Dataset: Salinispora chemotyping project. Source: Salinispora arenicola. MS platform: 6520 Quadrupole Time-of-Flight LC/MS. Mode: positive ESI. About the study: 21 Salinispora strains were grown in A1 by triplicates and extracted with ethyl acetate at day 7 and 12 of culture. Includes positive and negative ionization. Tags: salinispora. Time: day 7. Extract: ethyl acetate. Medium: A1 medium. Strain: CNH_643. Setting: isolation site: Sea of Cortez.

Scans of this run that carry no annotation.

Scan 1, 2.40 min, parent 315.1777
163.0719/100 177.0605/21 177.0884/41 177.2178/9 209.1178/4 212.0226/5 255.0809/7 255.1016/3

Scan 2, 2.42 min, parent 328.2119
114.0586/19 114.0923/100 115.0904/27 212.1275/66 212.1700/4 212.1941/3 231.1428/15 310.1975/20 328.2084/12

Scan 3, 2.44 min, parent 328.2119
114.0901/100 114.1431/2 115.0942/5 149.0492/3 169.0746/5 195.1029/4 212.1271/15 228.9203/2 230.1363/7 328.2112/16

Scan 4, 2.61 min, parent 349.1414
105.0714/22 109.0651/12 110.0674/10 114.0923/15 121.1026/16 124.8944/2 137.0937/8 151.0755/100 151.1249/4 179.0061/21 179.0329/4 232.0402/8 249.0514/16 250.1439/2 254.7604/2

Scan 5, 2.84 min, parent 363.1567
111.0429/18 119.0850/24 119.1255/3 121.0982/38 123.0401/23 123.0788/20 123.1133/3 137.0925/45 147.0779/31 163.0764/6 165.0905/100 165.1413/3 165.1771/3 166.0937/9 198.0876/5 259.1725/3 263.0684/71 329.8054/3 331.8116/3

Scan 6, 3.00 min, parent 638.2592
137.0936/32 153.0899/51 209.1157/55 210.1163/46 213.1235/38 237.1475/17 290.0638/53 306.0529/20 306.2047/16 307.0579/26 315.1899/100 333.2012/46 372.1108/38 372.1265/28 388.0994/31 410.1224/20 428.1359/25 602.2398/41 603.2466/23 620.2351/22 621.2481/51 638.2538/92

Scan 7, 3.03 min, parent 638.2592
151.0617/100 151.1029/6 177.1207/29 179.1034/20 191.1077/19 199.1567/6 204.1516/9 287.2049/31 288.0504/42 306.0628/51 306.0892/15 306.1135/9 306.1500/9 313.7709/13 315.2002/20 333.1950/22 410.1155/28 479.8908/8 602.2478/25 602.2762/33 620.2780/48 638.2570/74

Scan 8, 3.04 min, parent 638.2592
151.0747/62 151.1079/51 169.0048/9 171.1106/44 171.1305/12 207.1124/47 210.1375/100 210.1719/11 219.0227/70 229.1198/7 289.0477/33 308.1143/13 326.2132/5 393.1155/79 409.1787/7 448.9400/8

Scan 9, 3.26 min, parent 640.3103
111.0825/57 151.0723/100 163.1155/57 175.1165/28 191.1029/37 203.1424/57 231.1361/49 246.0334/56 260.0654/42 271.1656/60 291.1953/38 316.1175/28 380.1809/31 392.1436/36 424.1198/42 482.1703/54 492.1339/34 568.2822/25 586.2678/74 605.2963/27 622.3046/24 623.2820/41

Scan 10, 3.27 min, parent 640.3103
109.0617/27 121.1023/93 128.0602/28 135.0787/14 135.1088/42 140.0773/38 149.0930/100 149.1344/9 149.1657/9 246.0551/13 246.7543/13 273.0147/11 300.0459/22 300.0919/4 314.0966/4 321.1074/38 363.1559/11 367.0954/38 367.1487/4 406.6697/6 436.2127/40

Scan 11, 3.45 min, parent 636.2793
129.8264/4 161.1000/7 269.8568/7 394.1234/27 395.1324/21 424.1477/20 428.9227/7 456.1554/27 457.1623/25 477.0518/9 502.0017/5 582.2700/7 598.1537/9 600.2582/100 600.3312/9 602.4334/8 614.6507/8 618.2622/50 618.3031/10 618.4757/7 622.5236/6 636.2726/18

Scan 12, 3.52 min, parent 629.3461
128.0287/2 132.0202/4 177.0845/34 187.1502/5 207.0944/100 207.1810/3 208.1007/26 208.1582/2 237.0189/5 281.3499/10 283.1523/97 283.2109/6 283.2583/9 283.8374/5 315.1743/45 315.2767/4 315.9134/7

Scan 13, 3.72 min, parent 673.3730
177.0832/6 207.0974/99 207.1638/3 281.9049/3 283.1511/100 283.1879/15 283.2628/3 329.1882/20 359.2037/30 435.2879/3 673.3644/16

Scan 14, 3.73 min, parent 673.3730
177.0857/47 177.1159/7 177.8699/6 205.9960/3 206.1858/3 207.1005/100 207.1933/11 208.0889/14 283.1407/21

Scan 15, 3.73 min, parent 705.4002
207.0975/15 207.1162/9 283.1474/100 283.2061/4 283.2402/4 284.1487/18 309.3421/6 329.1753/11 359.2018/58 359.2968/2 462.1746/5 471.3158/4 598.3093/25 607.0131/8 673.3774/4 683.9153/2 699.1601/4

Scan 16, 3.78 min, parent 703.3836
144.8435/4 151.0654/16 207.2611/3 283.1567/16 283.7030/3 283.8848/3 284.1281/3 359.1995/18 359.2770/2 568.3795/6 569.2516/12 569.3195/3 615.5715/9 615.6061/3 673.3762/8 703.3815/100

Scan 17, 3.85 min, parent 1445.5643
652.2464/2 730.5855/2 733.5417/2 734.2145/2 734.2768/100 734.3819/3 734.4939/5 734.6717/6 734.7504/5 734.7785/3 735.0033/4 735.1829/4 735.2736/7 1435.7400/2 1438.1378/3 1445.5553/92

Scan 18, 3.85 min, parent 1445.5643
631.2277/3 674.2438/5 730.5118/3 734.2758/100 734.3881/3 734.6920/3 735.2726/21 1445.5588/16

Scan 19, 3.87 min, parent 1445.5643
315.2396/2 347.2133/8 734.2767/72 734.3530/5 734.4043/3 734.5128/5 734.5974/2 734.7347/2 735.0443/2 735.0787/2 735.2706/34 737.0579/2 1186.4822/3 1300.5427/2 1436.2212/1 1436.6299/3 1437.6340/3 1445.5574/100

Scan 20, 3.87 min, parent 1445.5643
729.8990/2 730.1517/3 734.2761/100 734.4750/2 734.5034/2 734.6174/2 735.1920/4 735.2809/20 1445.5573/27

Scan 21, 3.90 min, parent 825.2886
201.1274/24 299.0575/27 383.0204/27 498.1333/8 506.1138/19 523.1183/27 582.9164/8 589.3607/15 610.1537/23 630.1959/18 660.2742/13 705.2648/9 715.2402/21 733.2292/51 734.6354/21 771.3658/7 775.2433/38 793.2570/100 793.3897/8 793.7539/7 794.2566/24 825.2849/64

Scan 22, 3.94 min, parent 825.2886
163.8515/2 341.0789/2 402.0449/9 430.8851/3 460.1806/1 511.1168/4 523.1133/12 697.2704/1 733.2510/5 775.3316/5 793.2593/45 793.3306/7 793.7338/11 793.7794/4 794.1162/2 794.2634/16 794.3417/2 794.6442/1 794.9188/1 795.1133/3 820.3331/2 825.2873/100

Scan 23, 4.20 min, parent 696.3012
272.0521/11 394.1234/8 394.8972/3 424.1223/6 480.1577/11 480.1958/3 558.2401/7 586.2351/23 597.3539/9 597.3915/3 604.2623/17 604.9988/16 646.2767/6 646.5481/9 661.5024/6 664.2782/100 664.5817/5 665.2690/32 666.5012/4 666.5281/4 691.7273/4 696.2967/84

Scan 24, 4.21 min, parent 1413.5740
129.9493/4 151.0810/6 714.5951/2 715.9404/3 716.4996/3 718.2812/100 718.4597/2 718.5963/3 718.7419/2 719.2883/49 719.7153/2 719.7441/4 1413.5737/33

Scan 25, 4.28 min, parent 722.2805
109.0689/100 109.0956/19 135.1152/48 135.1316/17 151.0742/75 151.1009/17 163.1084/55 170.9009/7 172.0309/12 175.1116/68 272.0560/68 272.1077/9 273.0612/22 274.0631/46 274.1148/8 330.0581/55 354.1706/8 383.1012/21 393.1153/29 412.1070/88 454.1382/40 624.1395/11

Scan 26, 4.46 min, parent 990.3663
150.0489/3 166.1265/2 245.0573/4 370.3493/2 388.1784/8 423.3773/3 505.4380/3 529.6597/3 553.6702/2 573.0869/2 583.5719/3 615.0191/2 654.8740/3 666.3665/3 877.2721/4 879.7565/11 901.7292/3 910.2067/9 972.5424/10 985.2023/5 986.2035/9 990.3616/100

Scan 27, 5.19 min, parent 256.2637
102.0919/53 102.1164/9 116.1002/100 116.1208/38 201.0715/9
